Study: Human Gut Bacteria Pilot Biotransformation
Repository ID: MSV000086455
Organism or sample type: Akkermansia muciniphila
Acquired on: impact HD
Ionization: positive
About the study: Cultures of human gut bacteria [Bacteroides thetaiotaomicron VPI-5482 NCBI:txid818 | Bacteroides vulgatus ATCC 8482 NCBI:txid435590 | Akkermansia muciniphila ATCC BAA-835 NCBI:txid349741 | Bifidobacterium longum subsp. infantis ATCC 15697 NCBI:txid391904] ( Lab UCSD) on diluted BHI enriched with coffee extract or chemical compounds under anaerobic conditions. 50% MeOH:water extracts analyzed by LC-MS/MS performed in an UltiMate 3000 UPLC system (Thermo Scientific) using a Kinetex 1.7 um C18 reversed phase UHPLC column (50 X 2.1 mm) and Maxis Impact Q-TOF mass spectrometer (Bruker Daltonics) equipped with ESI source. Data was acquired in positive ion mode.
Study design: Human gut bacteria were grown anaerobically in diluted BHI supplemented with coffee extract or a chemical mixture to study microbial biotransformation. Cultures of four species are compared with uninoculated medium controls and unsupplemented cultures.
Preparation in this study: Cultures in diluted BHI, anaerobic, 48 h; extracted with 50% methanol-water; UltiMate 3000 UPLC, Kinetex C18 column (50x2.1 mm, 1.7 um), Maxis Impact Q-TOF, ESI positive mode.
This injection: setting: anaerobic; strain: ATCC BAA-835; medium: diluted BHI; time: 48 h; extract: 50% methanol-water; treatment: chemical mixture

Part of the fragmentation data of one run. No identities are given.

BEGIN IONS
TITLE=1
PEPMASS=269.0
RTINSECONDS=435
104.9 999
107.9 105
148.0 68
184.9 124
185.9 52
186.9 63
187.0 126
END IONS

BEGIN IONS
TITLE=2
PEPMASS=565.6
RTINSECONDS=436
80.9 80
104.9 63
107.9 100
128.9 63
175.0 65
184.9 662
242.8 58
266.9 80
281.3 220
282.3 999
283.3 237
284.3 65
284.8 139
299.3 191
309.3 192
310.3 880
311.3 363
327.3 235
328.3 155
563.4 66
565.3 71
565.6 118
END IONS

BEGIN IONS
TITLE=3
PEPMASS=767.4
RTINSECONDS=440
102.1 52
105.0 45
161.0 32
184.9 39
346.8 38
519.3 155
587.5 33
685.4 999
686.4 426
687.4 144
688.4 64
765.4 40
END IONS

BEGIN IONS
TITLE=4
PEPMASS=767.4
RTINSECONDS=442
102.1 122
104.9 32
184.9 81
266.9 60
519.3 119
685.4 999
686.4 464
687.5 84
688.4 35
765.4 58
END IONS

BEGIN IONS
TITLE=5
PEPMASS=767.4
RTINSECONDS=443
102.1 81
184.9 68
244.9 40
266.9 36
506.7 32
519.3 144
520.3 90
685.4 999
686.4 535
687.4 154
688.4 33
703.4 33
765.4 50
END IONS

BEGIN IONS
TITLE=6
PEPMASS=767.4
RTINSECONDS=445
102.1 81
184.9 69
187.0 40
266.9 35
269.0 32
284.8 57
519.3 113
520.3 54
685.4 999
686.4 468
687.4 126
END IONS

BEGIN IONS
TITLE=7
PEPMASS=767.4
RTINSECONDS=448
102.1 55
184.9 75
229.0 30
266.9 37
346.8 37
519.3 131
520.3 34
683.3 33
685.4 999
686.4 507
687.4 96
688.4 32
765.4 32
END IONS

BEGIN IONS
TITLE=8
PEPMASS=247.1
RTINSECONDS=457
80.9 70
104.9 118
107.0 54
124.0 999
125.0 64
148.0 315
184.9 70
186.9 43
END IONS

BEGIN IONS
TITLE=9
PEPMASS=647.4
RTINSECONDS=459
123.0 17
184.9 51
187.0 20
204.9 20
251.1 21
267.1 17
315.2 36
317.2 15
481.2 15
509.3 17
585.5 21
587.5 39
645.5 36
647.4 999
647.5 20
END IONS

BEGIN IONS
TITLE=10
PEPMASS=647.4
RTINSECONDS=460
104.9 23
167.0 11
176.0 17
184.9 44
185.9 17
244.9 14
269.0 17
321.1 13
337.1 17
557.5 11
587.6 33
644.4 11
644.5 11
645.4 11
645.5 19
647.4 999
647.4 17
647.5 15
END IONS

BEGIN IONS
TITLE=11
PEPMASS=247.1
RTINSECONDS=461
80.9 106
104.9 106
124.0 999
125.0 48
148.0 236
149.1 64
163.0 46
165.1 55
167.0 119
184.9 83
189.1 42
END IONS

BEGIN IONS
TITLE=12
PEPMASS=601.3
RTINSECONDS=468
104.9 43
123.0 31
184.9 36
187.0 118
519.3 999
520.3 385
521.3 48
599.5 48
601.5 33
601.5 123
END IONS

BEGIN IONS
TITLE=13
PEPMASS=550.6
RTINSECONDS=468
104.9 76
107.9 24
132.9 26
148.9 15
184.9 48
187.0 28
231.1 15
242.8 15
249.0 15
266.9 20
269.1 14
277.2 15
279.1 22
281.1 17
309.1 21
319.2 19
329.1 16
365.2 15
385.2 22
469.3 17
547.4 16
550.6 999
END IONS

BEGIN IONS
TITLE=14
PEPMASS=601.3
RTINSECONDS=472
104.9 45
184.9 39
187.0 49
519.3 999
520.3 205
521.3 45
599.5 38
601.5 39
601.5 169
END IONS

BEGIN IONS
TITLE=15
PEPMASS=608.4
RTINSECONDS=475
104.9 53
123.0 19
137.0 22
163.0 17
172.9 17
219.1 18
269.0 37
269.1 18
271.1 17
301.2 22
310.3 28
319.2 19
329.1 21
343.2 27
346.8 18
381.1 17
525.4 19
606.4 18
606.4 18
608.4 999
END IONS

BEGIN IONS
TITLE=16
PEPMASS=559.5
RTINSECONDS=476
104.9 44
132.9 29
150.0 24
157.0 25
162.0 22
169.0 22
175.0 32
184.9 41
187.0 40
189.0 28
191.0 24
195.1 26
269.0 21
337.1 31
375.1 26
519.3 42
520.3 23
557.4 34
557.5 51
559.4 40
559.5 34
559.5 999
END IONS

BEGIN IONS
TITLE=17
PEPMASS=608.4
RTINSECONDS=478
104.9 77
107.9 33
132.9 54
178.9 25
184.9 58
187.0 49
189.9 27
193.1 28
197.0 30
207.1 38
266.9 31
269.0 35
291.1 33
299.3 53
309.3 29
327.3 31
440.2 24
585.5 32
605.4 41
606.4 27
608.4 999
END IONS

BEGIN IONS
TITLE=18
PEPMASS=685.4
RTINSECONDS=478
519.3 23
685.4 999
END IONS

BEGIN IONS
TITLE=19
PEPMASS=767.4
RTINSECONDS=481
102.1 89
104.9 46
184.9 33
519.3 55
685.4 999
686.4 371
687.4 123
765.4 50
END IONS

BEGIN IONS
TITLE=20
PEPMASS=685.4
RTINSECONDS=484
519.3 17
520.3 8
683.4 6
685.4 999
END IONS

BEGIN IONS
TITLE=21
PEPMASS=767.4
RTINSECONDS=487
102.1 37
519.3 77
685.4 999
686.4 537
687.4 109
765.4 37
END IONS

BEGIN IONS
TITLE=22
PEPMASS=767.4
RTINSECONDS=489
102.1 69
123.0 30
519.3 56
685.4 999
686.4 386
687.4 106
765.4 38
END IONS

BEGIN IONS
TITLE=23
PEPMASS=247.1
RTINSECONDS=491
82.9 55
104.9 85
107.0 58
124.0 999
125.1 58
148.1 143
163.0 55
165.1 124
END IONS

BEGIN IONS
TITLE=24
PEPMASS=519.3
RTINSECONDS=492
103.0 12
104.9 44
123.0 11
128.9 14
149.0 12
175.0 23
176.0 18
187.0 21
251.1 16
255.0 11
255.1 14
320.2 11
343.2 11
437.2 13
517.3 11
517.4 42
519.2 23
519.3 999
519.4 18
519.4 20
END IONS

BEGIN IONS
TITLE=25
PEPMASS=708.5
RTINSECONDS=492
104.9 44
132.9 38
185.9 40
187.0 65
243.1 36
244.9 37
301.2 38
439.2 130
495.3 519
496.3 187
497.3 44
551.3 898
552.3 221
553.3 52
607.4 999
608.4 414
609.4 79
663.5 571
664.5 260
665.5 63
705.5 46
708.5 62
END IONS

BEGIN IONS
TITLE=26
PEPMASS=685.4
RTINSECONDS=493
685.4 999
END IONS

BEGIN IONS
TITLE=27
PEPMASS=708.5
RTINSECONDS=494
104.9 53
439.2 70
495.3 880
496.3 224
497.3 82
519.3 33
551.3 857
552.3 303
553.3 65
607.4 999
608.4 476
609.4 110
663.5 743
664.5 366
665.5 105
END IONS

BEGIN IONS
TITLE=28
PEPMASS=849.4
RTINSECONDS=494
187.0 35
685.4 999
686.4 474
687.4 120
END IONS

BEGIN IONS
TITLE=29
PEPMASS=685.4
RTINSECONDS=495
685.4 999
END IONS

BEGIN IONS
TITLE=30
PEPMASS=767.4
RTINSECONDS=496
102.1 38
685.4 999
686.4 460
687.4 124
END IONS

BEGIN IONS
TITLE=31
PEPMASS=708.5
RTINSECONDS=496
439.2 182
440.2 31
495.3 734
496.3 164
497.3 43
551.3 879
552.3 370
553.3 96
607.4 999
608.4 368
609.4 94
663.5 575
664.5 367
665.5 92
708.5 32
END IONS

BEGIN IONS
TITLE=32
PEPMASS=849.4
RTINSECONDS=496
187.0 38
685.4 999
686.4 446
687.4 121
END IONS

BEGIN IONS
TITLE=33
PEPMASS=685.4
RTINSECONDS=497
685.4 999
END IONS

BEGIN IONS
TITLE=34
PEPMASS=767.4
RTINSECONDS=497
685.4 999
686.4 454
687.4 115
END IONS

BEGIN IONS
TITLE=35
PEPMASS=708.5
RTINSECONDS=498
439.2 107
440.2 50
495.3 717
496.3 214
497.3 45
551.3 999
552.3 374
553.3 72
607.4 920
608.4 477
609.4 104
663.5 769
664.5 423
665.5 115
708.5 32
END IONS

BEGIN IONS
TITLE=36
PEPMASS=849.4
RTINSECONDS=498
104.9 37
187.0 52
685.4 999
686.4 432
687.4 101
END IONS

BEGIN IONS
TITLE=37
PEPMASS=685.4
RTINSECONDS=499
685.4 999
END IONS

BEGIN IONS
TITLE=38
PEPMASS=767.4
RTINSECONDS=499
102.1 46
685.4 999
686.4 429
687.4 111
END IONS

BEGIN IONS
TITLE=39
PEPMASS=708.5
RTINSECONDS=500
439.2 137
440.2 38
495.3 665
496.3 239
497.3 42
551.3 979
552.3 339
553.3 84
607.4 999
608.4 492
609.4 92
663.5 710
664.5 435
665.5 94
708.5 48
END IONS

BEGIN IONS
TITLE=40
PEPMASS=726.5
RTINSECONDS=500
685.4 999
686.4 492
687.4 111
END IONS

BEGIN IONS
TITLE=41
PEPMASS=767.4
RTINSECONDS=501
102.1 36
685.4 999
686.4 434
687.4 111
END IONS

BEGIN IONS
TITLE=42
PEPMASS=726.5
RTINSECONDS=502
685.4 999
686.4 491
687.4 112
END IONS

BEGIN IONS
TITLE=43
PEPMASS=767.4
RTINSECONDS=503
102.1 39
685.4 999
686.4 506
687.4 110
END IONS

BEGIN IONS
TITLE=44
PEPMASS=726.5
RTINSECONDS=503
685.4 999
686.4 486
687.4 108
END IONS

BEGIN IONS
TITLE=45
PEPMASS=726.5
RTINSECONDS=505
685.4 999
686.4 484
687.4 110
END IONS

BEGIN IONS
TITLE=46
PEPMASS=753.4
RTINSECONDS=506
88.1 51
551.3 33
685.4 999
686.4 432
687.4 109
END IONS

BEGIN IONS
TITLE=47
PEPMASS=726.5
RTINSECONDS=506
685.4 999
686.4 484
687.4 109
END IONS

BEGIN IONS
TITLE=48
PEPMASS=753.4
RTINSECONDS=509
88.1 115
89.1 33
495.3 30
551.3 30
607.4 31
685.4 999
686.4 350
687.4 98
END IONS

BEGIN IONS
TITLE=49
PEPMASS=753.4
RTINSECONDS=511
88.1 203
90.0 35
104.9 40
495.3 55
685.4 999
686.4 481
687.4 152
688.4 50
703.5 34
END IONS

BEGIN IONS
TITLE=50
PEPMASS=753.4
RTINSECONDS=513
88.1 162
551.3 44
607.4 33
685.4 999
686.4 419
687.4 97
END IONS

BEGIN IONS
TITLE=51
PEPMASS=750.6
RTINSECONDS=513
84.0 33
86.0 61
88.1 194
187.0 36
551.3 36
607.4 61
685.4 999
686.4 425
687.5 75
END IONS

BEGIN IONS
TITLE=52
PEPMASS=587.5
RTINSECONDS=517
104.9 30
123.0 43
176.0 37
187.0 25
189.0 31
223.1 26
431.2 24
497.3 26
509.0 25
519.3 74
561.9 40
562.9 24
565.9 32
585.4 31
585.5 27
585.5 77
587.3 26
587.5 30
587.5 999
END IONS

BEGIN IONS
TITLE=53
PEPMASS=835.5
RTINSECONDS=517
132.9 38
173.0 999
174.1 94
175.0 212
176.0 40
177.0 35
269.0 33
685.4 515
686.4 219
687.4 80
END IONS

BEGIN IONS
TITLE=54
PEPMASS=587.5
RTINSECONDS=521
123.0 27
181.1 19
187.0 29
237.1 26
283.3 20
307.1 20
519.3 44
520.3 33
561.9 33
565.9 27
579.9 20
585.3 20
585.5 117
587.4 26
587.5 43
587.5 999
END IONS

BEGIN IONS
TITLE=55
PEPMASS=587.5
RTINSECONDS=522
80.9 19
133.0 22
165.0 21
175.0 21
187.0 20
237.1 22
307.1 19
487.4 20
520.3 37
565.9 39
569.5 20
585.4 33
585.5 140
587.3 20
587.5 51
587.6 999
END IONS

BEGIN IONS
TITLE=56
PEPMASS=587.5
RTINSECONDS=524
104.9 36
123.0 23
187.0 21
211.1 23
235.1 18
309.1 19
318.9 21
321.2 17
325.1 23
329.1 20
561.9 18
566.9 17
585.4 26
585.5 115
587.3 17
587.5 41
587.5 999
END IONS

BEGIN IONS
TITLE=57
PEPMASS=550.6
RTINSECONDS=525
104.9 27
132.9 23
137.0 19
184.9 29
203.0 17
221.1 20
237.1 21
293.1 18
298.3 46
309.1 19
323.1 26
431.3 17
491.3 26
547.3 29
550.3 28
550.6 999
END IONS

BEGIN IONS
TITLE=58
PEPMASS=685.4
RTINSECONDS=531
685.4 999
END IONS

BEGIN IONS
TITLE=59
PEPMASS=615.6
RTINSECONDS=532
104.9 17
107.9 16
123.0 20
172.9 18
181.1 15
215.0 17
325.2 15
329.1 29
337.1 25
425.2 21
559.5 17
613.4 15
613.5 23
615.3 15
615.4 21
615.6 999
END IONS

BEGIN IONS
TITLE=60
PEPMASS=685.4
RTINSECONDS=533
685.4 999
END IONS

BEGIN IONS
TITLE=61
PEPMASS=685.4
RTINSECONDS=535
685.4 999
END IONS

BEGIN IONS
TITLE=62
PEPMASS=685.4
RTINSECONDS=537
685.4 999
END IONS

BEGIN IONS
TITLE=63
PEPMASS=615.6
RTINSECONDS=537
104.9 23
175.0 12
184.9 15
187.0 24
193.1 12
195.1 14
209.0 12
253.1 10
255.1 13
275.1 11
329.1 11
343.1 11
539.9 10
613.3 18
613.5 12
613.6 27
615.3 18
615.4 13
615.6 999
END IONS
